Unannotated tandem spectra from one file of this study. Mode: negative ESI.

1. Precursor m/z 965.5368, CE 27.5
78.9577: 56; 96.9683: 6; 152.9949: 76; 171.0054: 10; 227.0322: 6; 245.0427: 27; 253.2169: 12; 255.2326: 100; 256.2364: 7; 481.2569: 94; 482.2606: 18; 483.2721: 85; 484.2755: 8

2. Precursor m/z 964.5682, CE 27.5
78.9577: 7; 110.9842: 4; 185.0215: 4; 277.2171: 100; 278.2206: 6; 445.2359: 46

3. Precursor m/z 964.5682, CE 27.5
78.9578: 6; 110.9841: 4; 185.0213: 4; 277.2171: 100; 278.2204: 5; 445.2359: 48

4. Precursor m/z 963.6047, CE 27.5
97.0647: 3; 171.1019: 6; 183.1384: 4; 211.1334: 17; 229.1440: 12; 327.2177: 100; 328.2208: 6

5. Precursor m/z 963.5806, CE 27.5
78.9578: 9; 110.9840: 4; 185.0215: 4; 277.2173: 5; 279.2329: 100; 280.2361: 6; 447.2511: 39

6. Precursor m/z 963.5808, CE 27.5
78.9578: 12; 110.9843: 3; 152.9950: 12; 185.0214: 3; 255.2329: 13; 256.2361: 7; 279.2329: 100; 280.2364: 5; 433.2365: 4; 447.2518: 37; 483.2729: 8; 484.2762: 7

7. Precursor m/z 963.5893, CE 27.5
71.0125: 17; 85.0282: 11; 87.0075: 4; 89.0231: 15; 97.0282: 4; 101.0232: 14; 113.0232: 6; 119.0338: 4; 125.0233: 5; 171.1017: 26; 211.1333: 9; 229.1439: 7; 235.0820: 4; 255.2325: 35; 309.2070: 7; 327.2174: 100; 328.2209: 7; 339.1998: 3; 397.1347: 53; 415.1458: 15; 653.3741: 5; 707.3495: 5

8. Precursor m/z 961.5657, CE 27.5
78.9578: 20; 110.9841: 11; 167.0107: 14; 185.0217: 4; 277.2172: 100; 278.2206: 7; 445.2360: 79; 446.2405: 6

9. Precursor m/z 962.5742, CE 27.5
78.9578: 15; 152.9949: 21; 227.0322: 4; 255.2327: 100; 256.2352: 4; 279.2329: 36; 447.2518: 12; 483.2730: 77; 484.2762: 5

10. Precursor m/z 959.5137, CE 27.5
78.9578: 60; 96.9685: 7; 152.9949: 100; 171.0054: 4; 431.2203: 33; 527.2859: 4

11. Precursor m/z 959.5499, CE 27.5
78.9577: 6; 110.9841: 4; 185.0212: 4; 277.2171: 100; 278.2201: 6; 325.1850: 3; 445.2359: 47

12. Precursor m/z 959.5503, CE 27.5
78.9577: 7; 110.9843: 5; 185.0214: 4; 277.2173: 100; 278.2207: 6; 445.2362: 40

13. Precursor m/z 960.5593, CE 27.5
78.9578: 14; 152.9949: 17; 255.2323: 4; 279.2329: 100; 280.2364: 7; 507.2729: 81; 508.2767: 6

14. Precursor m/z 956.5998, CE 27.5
78.9578: 6; 110.9843: 4; 185.0213: 4; 279.2328: 100; 280.2363: 7; 447.2516: 39; 448.2538: 3

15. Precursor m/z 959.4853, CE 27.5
71.0125: 8; 85.0282: 4; 96.9589: 100; 149.0602: 4; 150.0677: 41; 162.0678: 12; 163.0756: 26; 164.0836: 11; 177.0914: 12; 179.1069: 32; 463.3789: 6; 606.4104: 5; 607.4202: 16; 624.4234: 9; 625.4318: 16; 649.4296: 4; 666.4344: 14; 667.4421: 39; 668.4460: 4; 811.4860: 17; 829.4938: 12; 871.5040: 17

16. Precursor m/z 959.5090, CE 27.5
78.9577: 48; 96.9684: 4; 110.9842: 4; 152.9949: 59; 185.0213: 5; 277.2172: 100; 278.2206: 6; 431.2201: 27; 445.2360: 38; 527.2857: 4

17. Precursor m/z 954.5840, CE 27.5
78.9578: 56; 96.9684: 7; 152.9949: 100; 171.0055: 4; 277.2172: 8; 433.2357: 40; 459.2515: 5

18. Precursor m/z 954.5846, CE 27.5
78.9578: 60; 96.9684: 6; 152.9949: 100; 171.0056: 4; 433.2359: 39

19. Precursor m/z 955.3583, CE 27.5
126.9946: 100; 331.0587: 3; 579.3021: 4

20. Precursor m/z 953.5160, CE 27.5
78.9578: 13; 152.9950: 17; 279.2329: 100; 280.2364: 6; 507.2728: 71; 508.2760: 6

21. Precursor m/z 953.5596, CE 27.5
78.9578: 24; 110.9843: 12; 152.9950: 14; 167.0107: 10; 255.2328: 52; 279.2330: 100; 280.2365: 6; 447.2519: 97; 448.2562: 6; 483.2730: 36; 505.3019: 50; 506.3058: 5

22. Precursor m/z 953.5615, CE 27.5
71.0127: 3; 78.9578: 13; 85.0284: 3; 110.9843: 4; 113.0238: 4; 152.9950: 11; 255.2329: 58; 256.2361: 4; 279.2331: 100; 280.2373: 7; 307.2647: 5; 447.2521: 42; 448.2549: 4; 483.2733: 34; 484.2754: 3; 504.3083: 3; 505.3035: 30

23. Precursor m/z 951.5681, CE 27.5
71.0125: 21; 85.0281: 5; 87.0075: 5; 89.0231: 14; 101.0232: 12; 113.0232: 8; 119.0339: 4; 125.0234: 5; 161.0445: 4; 179.0551: 4; 195.1380: 6; 223.1327: 4; 235.0816: 6; 235.1695: 5; 275.2013: 13; 277.2171: 52; 278.2203: 4; 293.2121: 100; 294.2153: 7; 379.1245: 5; 397.1351: 38; 415.1456: 14

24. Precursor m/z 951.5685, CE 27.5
71.0125: 17; 85.0282: 5; 87.0076: 4; 89.0231: 16; 101.0232: 14; 113.0232: 7; 119.0337: 4; 125.0235: 5; 161.0447: 3; 179.0553: 3; 195.1385: 6; 223.1334: 5; 235.0820: 4; 275.2013: 5; 277.2171: 45; 293.2122: 100; 294.2150: 6; 379.1240: 4; 397.1349: 41; 415.1456: 13

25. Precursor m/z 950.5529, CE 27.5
78.9578: 62; 96.9684: 6; 152.9949: 100; 171.0055: 3; 431.2202: 39

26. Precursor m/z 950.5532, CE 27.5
78.9578: 75; 96.9684: 6; 152.9949: 100; 431.2201: 47

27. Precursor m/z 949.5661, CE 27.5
78.9578: 55; 96.9684: 6; 152.9949: 100; 171.0058: 4; 433.2360: 34

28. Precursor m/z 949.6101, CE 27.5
71.0126: 25; 85.0282: 5; 87.0076: 5; 89.0232: 22; 101.0232: 20; 113.0233: 8; 119.0339: 8; 125.0234: 10; 129.0547: 9; 161.0444: 5; 235.0819: 10; 255.2328: 58; 256.2361: 8; 277.2173: 6; 293.2127: 5; 294.2149: 5; 295.2279: 40; 305.0893: 5; 397.1350: 100; 398.1387: 12; 415.1458: 32; 653.3723: 7

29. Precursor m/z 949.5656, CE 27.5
78.9578: 56; 96.9684: 6; 152.9949: 100; 171.0054: 3; 433.2359: 35

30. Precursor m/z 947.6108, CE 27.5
78.9577: 10; 255.2327: 100; 256.2360: 4; 452.2783: 45; 453.2825: 3

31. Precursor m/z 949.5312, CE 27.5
71.0127: 21; 96.9589: 19; 184.9632: 16; 204.9237: 17; 277.2180: 51; 291.1952: 100; 339.1988: 17; 353.2149: 38; 397.1349: 54; 643.7280: 16; 737.3013: 17; 867.7095: 18; 902.9747: 17

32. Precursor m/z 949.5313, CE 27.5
71.0125: 30; 78.9577: 16; 141.0152: 13; 152.9940: 16; 201.1435: 12; 209.1167: 18; 255.2323: 13; 277.2177: 85; 291.1969: 100; 353.2151: 33; 397.1325: 30; 405.2234: 23; 602.2561: 15; 671.3323: 17; 783.5668: 15; 862.3212: 19; 949.5180: 19

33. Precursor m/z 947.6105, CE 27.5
78.9577: 20; 140.0107: 6; 196.0372: 9; 255.2327: 100; 256.2360: 6; 452.2781: 84; 453.2808: 6

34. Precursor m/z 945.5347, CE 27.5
78.9578: 64; 96.9684: 5; 152.9949: 100; 431.2202: 53

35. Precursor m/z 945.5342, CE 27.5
78.9577: 79; 96.9684: 6; 152.9949: 100; 431.2201: 49

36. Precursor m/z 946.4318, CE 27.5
71.0125: 15; 73.0281: 5; 85.0282: 7; 89.0231: 10; 97.0283: 5; 101.0232: 15; 113.0232: 5; 119.0338: 4; 143.0340: 3; 161.0446: 15; 171.1018: 6; 179.0551: 10; 183.1384: 4; 211.1333: 17; 229.1440: 11; 263.0766: 4; 327.2174: 100; 328.2207: 8; 618.2067: 17

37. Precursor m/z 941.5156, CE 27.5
78.9577: 13; 152.9949: 22; 277.2169: 4; 279.2329: 100; 280.2361: 6; 507.2728: 77; 508.2765: 7

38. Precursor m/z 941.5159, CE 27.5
78.9577: 24; 152.9949: 34; 279.2329: 88; 280.2363: 5; 447.2534: 4; 507.2727: 100; 508.2773: 6

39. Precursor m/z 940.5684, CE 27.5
78.9578: 21; 110.9842: 12; 167.0106: 15; 185.0212: 4; 277.2172: 100; 278.2209: 5; 445.2360: 92; 446.2390: 4

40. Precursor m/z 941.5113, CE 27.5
71.0126: 22; 85.0283: 8; 87.0074: 5; 89.0232: 18; 101.0233: 17; 113.0229: 9; 116.9277: 9; 125.0237: 8; 161.0448: 5; 179.0559: 5; 195.1377: 8; 205.1224: 10; 223.1335: 100; 224.1373: 5; 235.0819: 6; 277.2171: 72; 278.2199: 9; 379.1248: 14; 397.1350: 61; 415.1459: 9; 603.2666: 13; 621.2758: 10

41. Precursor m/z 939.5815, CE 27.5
78.9578: 7; 110.9840: 3; 185.0211: 4; 279.2329: 100; 280.2370: 4; 447.2519: 43

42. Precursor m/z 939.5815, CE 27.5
78.9578: 20; 110.9842: 9; 152.9953: 7; 167.0105: 11; 279.2329: 100; 280.2357: 5; 447.2516: 67; 448.2548: 5

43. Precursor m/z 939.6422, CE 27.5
78.9577: 1; 460.5244: 1; 481.0414: 1; 515.2965: 1; 617.8465: 1; 679.9757: 1; 903.6635: 5; 939.6421: 100

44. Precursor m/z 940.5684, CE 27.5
78.9578: 6; 110.9842: 5; 185.0215: 4; 277.2172: 100; 278.2209: 5; 445.2361: 51; 446.2405: 3

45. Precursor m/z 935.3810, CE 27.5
78.9578: 6; 79.9561: 3; 96.9589: 100

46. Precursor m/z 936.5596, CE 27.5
78.9578: 14; 110.9841: 3; 152.9951: 17; 255.2328: 100; 256.2372: 5; 277.2171: 15; 278.2206: 7; 445.2365: 13; 446.2392: 7; 483.2729: 75; 484.2785: 5

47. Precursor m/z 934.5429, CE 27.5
78.9577: 24; 96.9589: 6; 152.9949: 40; 171.0054: 9; 245.0428: 45; 253.2171: 22; 325.1845: 4; 481.2570: 100; 482.2600: 8

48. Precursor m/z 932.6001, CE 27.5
78.9578: 68; 96.9685: 6; 152.9949: 100; 409.2360: 62; 410.2390: 4

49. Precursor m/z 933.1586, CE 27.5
71.0125: 7; 73.0281: 5; 80.9639: 4; 85.0282: 7; 87.0074: 6; 93.0333: 20; 96.9589: 9; 171.0440: 7; 178.9798: 6; 179.9879: 11; 180.9953: 4; 269.0448: 5; 363.0873: 7; 405.0428: 6; 421.0386: 7; 433.0385: 77; 434.0407: 6; 527.0796: 34; 545.0917: 9; 853.2016: 100; 854.2017: 16; 933.1588: 7

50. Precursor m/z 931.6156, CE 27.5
71.0490: 5; 121.1011: 4; 125.0961: 3; 137.0963: 7; 171.1019: 13; 185.1178: 6; 251.1648: 17; 291.1967: 30; 309.2071: 100; 310.2103: 6; 603.3929: 4

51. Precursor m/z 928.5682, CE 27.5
78.9578: 59; 96.9684: 6; 152.9949: 100; 171.0056: 4; 433.2358: 39

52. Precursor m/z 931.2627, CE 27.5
85.0282: 21; 99.0439: 7; 101.0232: 5; 151.0026: 7; 161.0713: 15; 175.0871: 10; 189.0663: 26; 191.0191: 13; 203.0820: 14; 229.0975: 6; 243.0296: 5; 255.0296: 15; 271.0245: 35; 300.0273: 72; 301.0347: 33; 305.1146: 20; 323.1248: 69; 324.1281: 5; 365.1350: 11; 463.0880: 100; 464.0895: 10; 467.1694: 30

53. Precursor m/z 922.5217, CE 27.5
78.9578: 8; 277.2173: 34; 279.2329: 100; 280.2362: 8; 445.2365: 14; 476.2783: 41; 477.2817: 4

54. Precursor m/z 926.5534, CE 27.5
78.9578: 25; 140.0110: 6; 196.0375: 9; 279.2330: 63; 280.2367: 5; 281.2486: 100; 282.2528: 6; 447.2519: 22; 478.2939: 80; 479.2986: 6

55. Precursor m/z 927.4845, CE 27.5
78.9578: 45; 96.9685: 6; 152.9949: 60; 223.0004: 6; 241.0118: 15; 277.2172: 30; 315.0491: 7; 593.2731: 100; 594.2782: 9

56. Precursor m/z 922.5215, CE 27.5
78.9578: 25; 140.0110: 5; 196.0376: 10; 277.2173: 52; 278.2201: 4; 279.2329: 100; 280.2364: 6; 445.2362: 23; 476.2783: 87; 477.2825: 6

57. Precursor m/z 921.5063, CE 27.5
71.0125: 16; 85.0284: 5; 87.0073: 6; 89.0231: 10; 97.0283: 11; 99.0075: 22; 101.0232: 9; 113.0233: 6; 125.0235: 6; 125.0960: 7; 163.1117: 10; 181.1227: 20; 207.1021: 54; 225.1126: 77; 226.1154: 4; 243.1234: 25; 255.2327: 67; 397.1346: 9; 605.2441: 18; 623.2551: 8; 861.4847: 100; 862.4907: 18

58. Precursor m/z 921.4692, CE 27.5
71.0126: 27; 79.9560: 10; 80.9640: 34; 85.0282: 10; 89.0232: 14; 94.9795: 7; 96.9589: 10; 97.0282: 9; 101.0232: 18; 111.0802: 7; 125.0230: 7; 171.1018: 100; 197.1179: 21; 209.1172: 9; 225.0067: 9; 235.0820: 8; 291.1964: 32; 309.2069: 91; 397.1349: 37; 415.1446: 13; 569.2446: 8; 921.4815: 49

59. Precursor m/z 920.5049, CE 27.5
78.9577: 18; 255.2326: 100; 256.2361: 6; 277.2173: 49; 278.2213: 4; 445.2359: 24; 452.2786: 41; 920.4983: 7

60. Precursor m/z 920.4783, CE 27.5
71.0123: 11; 78.9845: 9; 79.9561: 17; 80.9639: 90; 87.0074: 4; 94.9796: 19; 96.9588: 5; 106.9795: 5; 134.9746: 7; 148.9901: 7; 152.9846: 9; 154.0612: 10; 164.9855: 16; 183.0114: 7; 197.0271: 17; 225.0067: 28; 311.1689: 17; 325.1841: 80; 326.1872: 29; 327.1808: 5; 765.4118: 10; 920.4794: 100

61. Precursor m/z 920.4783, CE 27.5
71.0123: 11; 78.9845: 9; 79.9561: 17; 80.9639: 90; 87.0074: 4; 94.9796: 19; 96.9588: 5; 106.9795: 5; 134.9746: 7; 148.9901: 7; 152.9846: 9; 154.0612: 10; 164.9855: 16; 183.0114: 7; 197.0271: 17; 225.0067: 28; 311.1689: 17; 325.1841: 80; 326.1872: 29; 327.1808: 5; 765.4118: 10; 920.4794: 100

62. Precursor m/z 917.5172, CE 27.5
78.9578: 12; 152.9950: 21; 255.2328: 100; 256.2362: 5; 279.2333: 4; 483.2730: 80; 484.2765: 5

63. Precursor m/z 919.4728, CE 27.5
71.0125: 14; 78.9846: 7; 79.9560: 27; 80.9639: 97; 85.0281: 5; 87.0075: 5; 94.9796: 21; 96.9587: 8; 101.0231: 6; 106.9797: 5; 125.0233: 5; 134.9748: 7; 148.9903: 7; 152.9851: 8; 164.9854: 18; 171.1017: 9; 206.9961: 5; 209.1175: 5; 225.0069: 28; 309.2070: 8; 397.1343: 5; 919.4733: 100

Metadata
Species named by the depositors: Cucurbita moschata
Acquired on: Q Exactive
Project: Reference metabolome of Cucurbita moschata, several tissues, redundant spectra removed
